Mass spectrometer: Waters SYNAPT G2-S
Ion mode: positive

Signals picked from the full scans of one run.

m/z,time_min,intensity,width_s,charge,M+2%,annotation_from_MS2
129.015,0.56,1.4e4,17,-,-,
144.992,0.56,6.4e3,17,-,-,
171.095,0.62,7.4e3,20,-,-,
130.086,0.62,5.8e3,24,-,-,
110.071,0.62,5.2e3,24,-,-,
114.066,0.70,3.8e5,20,-,-,
162.113,0.70,8.3e4,20,-,-,
118.086,0.70,1.8e4,20,-,-,
144.102,0.76,3.3e6,12,1,-,
212.103,0.76,3.2e4,17,-,-,C9H14N3O3+
166.084,0.76,1.5e4,29,-,-,
180.895,0.76,9.4e3,22,-,-,
124.087,0.76,9.3e3,22,-,-,
182.058,0.76,8.6e3,22,-,-,
110.060,0.76,8.5e3,12,-,-,
164.920,0.76,6.5e3,22,-,-,
349.109,0.76,6.0e3,12,-,-,
102.055,0.76,4.4e3,12,-,-,
171.076,0.76,4.4e3,12,-,-,
229.155,0.84,1.5e6,17,-,-,
153.066,0.84,1.1e5,22,-,-,
142.086,0.84,7.0e4,13,-,-,
182.079,0.84,2.9e4,29,-,-,
158.117,0.84,1.7e4,13,-,-,
231.145,0.84,1.3e4,24,-,-,
220.119,0.84,1.3e4,13,-,-,
184.059,0.84,1.3e4,13,-,-,
128.071,0.84,1.2e4,17,-,-,
130.050,0.84,9.9e3,17,-,-,
116.071,0.84,9.6e3,17,-,-,
231.097,0.84,9.3e3,13,-,-,
100.076,0.84,8.5e3,17,-,-,
217.154,0.84,7.7e3,17,-,-,
125.071,0.84,6.3e3,17,-,-,
247.140,0.84,6.2e3,17,-,-,
158.092,0.84,5.1e3,24,-,-,
227.102,0.84,5.1e3,17,-,-,
211.069,0.84,5.0e3,13,-,-,
152.070,0.84,4.9e3,13,-,-,
114.055,0.84,4.5e3,13,-,-,
247.129,0.84,3.6e3,13,-,-,
156.077,0.84,3.4e3,29,-,-,
140.071,0.84,3.3e3,13,-,-,
144.065,0.90,7.2e4,17,-,-,
151.061,0.90,1.3e4,20,-,-,C6H7N4O+
267.058,0.90,1.2e4,12,-,-,
187.058,0.90,4.7e3,20,-,-,
269.074,0.90,3.6e3,20,-,-,
215.016,0.98,1.2e5,20,1,-,
236.998,0.98,1.7e4,15,-,-,
262.164,0.98,1.4e4,20,-,-,
393.982,0.98,1.2e4,15,-,-,
153.041,0.98,1.0e4,15,-,-,
423.007,0.98,9.4e3,15,-,-,
275.109,0.98,7.8e3,20,1,-,
132.987,0.98,3.6e3,20,-,-,
201.955,1.04,8.9e3,20,-,-,
160.108,1.10,4.3e4,15,-,-,
218.138,1.10,1.9e4,15,-,-,
146.081,1.10,1.9e4,15,-,-,
203.081,1.10,1.6e4,15,1,-,
221.092,1.10,8.5e3,15,-,-,
175.086,1.10,8.2e3,15,-,-,
119.049,1.10,7.6e3,12,-,-,
180.102,1.10,5.2e3,15,-,-,
130.065,1.10,5.0e3,15,-,-,
101.060,1.10,4.1e3,15,-,-,
383.093,1.10,3.7e3,20,-,-,
100.076,1.10,3.7e3,28,-,-,
158.060,1.10,3.5e3,12,-,-,
344.058,1.18,1.9e4,16,-,-,
216.032,1.18,1.7e4,13,-,-,
262.038,1.18,1.6e4,13,-,-,
136.076,1.18,1.4e4,16,-,-,C8H10NO+
284.019,1.18,1.3e4,13,-,-,
122.096,1.18,1.0e4,16,-,-,
231.084,1.18,7.0e3,16,1,-,
204.134,1.18,6.8e3,16,-,-,
204.063,1.18,5.8e3,16,-,-,
171.088,1.24,1.1e4,20,-,-,
185.067,1.24,8.5e3,16,-,-,
139.003,1.31,1.2e4,12,-,-,
152.032,1.31,1.1e4,16,-,-,
136.062,1.31,6.9e3,16,-,-,
226.118,1.31,6.5e3,16,-,-,
268.103,1.31,6.4e3,20,-,-,
245.160,1.31,6.2e3,16,-,-,
164.107,1.31,4.0e3,16,-,-,
242.045,1.31,4.0e3,28,-,-,
272.124,1.31,3.4e3,12,-,-,
174.124,1.37,7.5e4,20,1,-,
326.086,1.37,4.6e4,16,-,-,
211.071,1.37,1.7e4,16,1,-,
136.039,1.37,1.6e4,16,-,-,
330.058,1.37,1.2e4,16,-,-,
150.055,1.37,1.1e4,16,-,-,
348.068,1.37,9.1e3,20,-,-,
196.097,1.37,7.2e3,16,-,-,
154.050,1.37,6.1e3,16,-,-,
172.037,1.37,3.2e3,28,-,-,
153.066,1.45,8.2e4,15,1,-,
144.065,1.45,2.3e4,12,-,-,
173.078,1.45,1.8e4,15,-,-,
218.081,1.45,9.8e3,12,-,-,
276.143,1.51,3.0e4,16,1,-,
343.062,1.51,2.7e4,16,-,-,
239.100,1.51,2.2e4,16,-,-,
182.067,1.51,1.8e4,16,-,-,
340.101,1.51,1.7e4,20,1,-,
140.082,1.51,9.7e3,16,-,-,
166.050,1.51,7.7e3,16,-,-,
187.057,1.51,4.0e3,16,-,-,
112.075,1.51,3.1e3,16,-,-,
203.081,1.57,1.9e4,15,1,-,C11H11N2O2+
257.112,1.57,1.6e4,15,1,-,
407.114,1.57,1.0e4,12,1,-,
175.086,1.57,9.6e3,15,-,-,
232.063,1.57,6.5e3,20,-,-,
130.065,1.57,5.9e3,15,-,-,
149.022,1.57,5.8e3,28,-,-,
389.130,1.57,5.1e3,15,-,-,
145.050,1.57,4.8e3,15,-,-,
183.051,1.65,3.2e5,16,-,-,
260.149,1.65,2.3e4,16,-,-,
155.056,1.65,2.1e4,16,-,-,
218.138,1.65,1.3e4,12,-,-,
118.086,1.65,1.2e4,25,-,-,
325.052,1.65,8.5e3,20,-,-,
127.039,1.65,8.4e3,29,-,-,
139.050,1.65,7.0e3,12,-,-,
230.102,1.65,6.5e3,25,-,-,
271.092,1.65,5.9e3,12,-,-,
254.111,1.65,5.1e3,20,-,-,
227.125,1.65,3.5e3,49,-,-,
140.070,1.65,3.2e3,32,-,-,
262.164,1.70,4.6e4,17,-,-,
150.091,1.70,2.4e4,17,-,-,
275.109,1.70,9.6e3,17,-,-,
223.106,1.70,3.9e3,17,-,-,
125.023,1.70,3.6e3,17,-,-,
167.056,1.78,1.1e6,12,-,-,
110.035,1.78,1.2e5,12,-,-,
367.149,1.78,5.5e4,28,1,3,C17H23N2O7+
154.050,1.78,3.6e4,13,-,-,
150.055,1.78,1.1e4,29,-,-,
297.107,1.78,1.1e4,20,-,-,
379.085,1.78,1.0e4,12,-,-,
165.066,1.78,8.7e3,25,-,-,
339.092,1.78,8.5e3,29,-,-,
182.080,1.78,7.9e3,36,-,-,
245.150,1.78,7.4e3,20,-,-,
290.137,1.78,5.0e3,20,-,-,
210.076,1.78,4.2e3,37,-,-,
251.102,1.78,4.1e3,24,-,-,
206.081,1.78,4.1e3,41,-,-,
178.122,1.78,4.1e3,37,-,-,
230.080,1.78,3.5e3,41,-,-,
212.074,1.78,3.2e3,21,-,-,
191.081,1.78,3.1e3,29,-,-,
180.088,1.84,1.1e5,20,-,-,C7H10N5O+
166.086,1.84,4.6e4,17,-,-,C9H12NO2+
227.103,1.84,2.9e4,20,-,-,
181.096,1.84,2.8e4,13,-,-,
256.118,1.84,2.3e4,20,-,-,
253.116,1.84,2.3e4,17,-,-,
169.097,1.84,2.1e4,20,-,-,
319.135,1.84,1.4e4,17,-,-,
221.091,1.84,1.1e4,17,-,-,
182.117,1.84,1.0e4,20,-,-,
231.084,1.84,9.4e3,20,-,-,
209.092,1.84,9.0e3,37,-,-,
164.107,1.84,8.0e3,12,-,-,
204.065,1.84,6.3e3,17,-,-,
367.062,1.84,6.2e3,24,-,-,
192.066,1.84,5.7e3,20,-,-,
253.070,1.84,5.7e3,37,-,-,
138.091,1.84,5.6e3,25,-,-,
213.074,1.84,5.4e3,24,-,-,
196.096,1.84,4.5e3,34,-,-,
212.091,1.84,4.1e3,32,-,-,
224.092,1.84,3.6e3,32,-,-,
154.061,1.84,3.5e3,29,-,-,
366.176,1.84,3.2e3,17,-,-,
197.067,1.92,2.4e5,17,-,-,C7H9N4O3+
302.159,1.92,8.7e4,20,-,-,
279.133,1.92,3.9e4,21,-,-,
129.055,1.92,2.6e4,16,-,-,
240.123,1.92,2.1e4,16,-,-,
401.141,1.92,1.7e4,21,-,-,
174.091,1.92,1.7e4,24,-,-,
171.064,1.92,1.5e4,16,-,-,
192.102,1.92,1.4e4,16,-,-,
194.117,1.92,1.3e4,24,-,-,
237.123,1.92,1.1e4,20,-,-,
107.049,1.92,1.1e4,16,-,-,
152.107,1.92,1.0e4,20,-,-,
116.071,1.92,9.8e3,37,-,-,
267.133,1.92,8.1e3,21,-,-,
184.097,1.92,7.9e3,16,-,-,
218.081,1.92,7.8e3,16,-,-,
